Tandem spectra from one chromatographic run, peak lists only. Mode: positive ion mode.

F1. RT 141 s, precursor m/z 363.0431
#M/Z	rel_int
84.9597	70
186.0527	170
198.0547	59
208.0396	242
226.0505	125
317.0372	97
335.0480	338
353.0597	1000
354.0618	90
363.0438	567

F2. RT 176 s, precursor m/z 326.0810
#M/Z	rel_int
116.0019	71
134.0121	152
160.0280	78
230.0486	521
248.0591	255
259.0751	1000
261.0536	133
277.0858	212
298.9362	92
303.0662	66

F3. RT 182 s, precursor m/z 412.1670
#M/Z	rel_int
91.9292	34
173.1627	32
191.0489	193
192.0565	397
240.1355	43
309.1024	78
325.0978	1000
326.1004	74
338.1288	157
412.1655	69

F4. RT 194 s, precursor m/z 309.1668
#M/Z	rel_int
123.1169	57
143.0951	39
177.0903	43
202.1068	63
227.0595	207
245.0697	1000
262.0945	66
263.0796	518
286.9299	46
309.1665	949

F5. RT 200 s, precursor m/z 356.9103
#M/Z	rel_int
80.9479	33
89.0601	109
90.9767	1000
123.1167	48
143.0939	49
216.1229	38
220.9347	490
288.9208	224
340.7924	34

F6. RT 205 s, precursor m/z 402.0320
#M/Z	rel_int
109.0648	43
191.1433	53
213.0070	37
299.0586	134
317.0695	116
333.0633	39
361.0057	215
379.0162	1000
380.0197	101
397.0272	74

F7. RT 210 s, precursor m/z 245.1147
#M/Z	rel_int
56.9653	170
83.0857	49
84.9600	344
170.0606	319
199.0643	199
217.0748	287
220.1540	36
235.0848	142
240.9091	69
245.1157	1000

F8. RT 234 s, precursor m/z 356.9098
#M/Z	rel_int
90.9767	1000
158.9644	47
220.9346	666
288.9216	196

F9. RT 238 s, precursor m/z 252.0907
#M/Z	rel_int
56.9654	48
80.9481	84
138.8593	38
161.0933	40
203.0958	300
210.9508	52
221.1069	77
229.0747	449
247.0854	1000
248.0876	44

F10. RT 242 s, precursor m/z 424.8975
#M/Z	rel_int
58.0838	33
79.9426	40
90.9766	1000
115.8465	36
120.9584	45
123.8824	40
220.9348	641
288.9220	384
344.1316	48
421.4836	42

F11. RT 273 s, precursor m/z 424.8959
#M/Z	rel_int
90.9767	1000
220.9347	707
288.9219	331
293.2070	36
301.7228	38

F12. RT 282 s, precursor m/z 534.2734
#M/Z	rel_int
86.0966	219
146.9818	523
351.2507	420
429.2340	143
447.2407	465
465.2524	1000
466.2568	171
475.2427	281
493.2476	119
511.2560	229

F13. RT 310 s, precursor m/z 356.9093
#M/Z	rel_int
90.9766	1000
220.9347	553
288.9215	192

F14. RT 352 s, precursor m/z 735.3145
#M/Z	rel_int
86.0965	93
184.0734	438
379.1520	1000
380.1559	123

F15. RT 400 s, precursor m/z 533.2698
#M/Z	rel_int
86.0964	39
104.1070	322
104.9923	1000
116.9923	138
135.0027	121
325.2102	64
339.2289	69
367.2227	231
465.2835	191
473.2656	71

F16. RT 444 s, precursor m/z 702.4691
#M/Z	rel_int
86.0964	486
90.9768	189
95.0862	47
146.9819	451
158.9644	144
184.0735	1000
226.9512	318
519.4034	470
643.3937	179
702.4683	70

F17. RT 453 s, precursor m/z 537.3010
#M/Z	rel_int
90.9769	136
104.1069	148
104.9923	1000
116.9920	65
135.0028	56
184.0735	72
329.2433	151
343.2588	141
371.2533	322
469.3124	72

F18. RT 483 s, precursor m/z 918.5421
#M/Z	rel_int
57.0705	48
71.0858	49
83.0857	43
86.0967	422
146.9819	1000
279.0671	47
599.4986	169
620.6741	43
723.4984	50
782.5650	82

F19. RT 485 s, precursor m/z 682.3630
#M/Z	rel_int
57.0705	318
147.1174	244
337.0239	429
393.0870	354
492.4079	122
493.4067	131
525.1799	403
581.2438	1000
582.2426	116
637.3038	940

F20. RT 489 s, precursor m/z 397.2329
#M/Z	rel_int
53.9911	21
184.0738	114
264.2689	47
290.6784	26
325.2112	675
326.2155	105
397.2328	1000

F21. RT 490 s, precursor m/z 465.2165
#M/Z	rel_int
140.0243	47
169.1461	50
184.0723	48
195.8687	46
325.2125	361
328.2813	46
342.0580	50
394.8970	44
397.2330	1000
398.2365	65

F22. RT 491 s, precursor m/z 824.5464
#M/Z	rel_int
86.0964	268
124.9996	37
146.9816	271
162.9559	95
184.0734	1000

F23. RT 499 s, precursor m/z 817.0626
#M/Z	rel_int
86.0966	234
125.0000	59
146.9819	194
184.0735	1000
185.0770	155
186.0778	54

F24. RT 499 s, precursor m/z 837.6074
#M/Z	rel_int
86.0966	195
124.9997	77
146.9817	136
184.0734	1000
185.0770	54

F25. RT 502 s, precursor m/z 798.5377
#M/Z	rel_int
86.0965	333
125.0000	53
146.9816	135
162.9559	198
184.0733	1000

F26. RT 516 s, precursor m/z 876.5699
#M/Z	rel_int
67.0546	40
71.0733	31
81.0700	42
86.0967	370
95.0856	48
146.9818	1000
184.0733	135
625.5167	125
865.0974	36

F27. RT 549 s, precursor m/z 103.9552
#M/Z	rel_int
58.0656	387
59.0608	253
60.0809	255
62.9294	1000

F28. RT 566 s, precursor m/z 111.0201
#M/Z	rel_int
88.0042	1000
89.0019	218
97.0095	772
98.0072	145
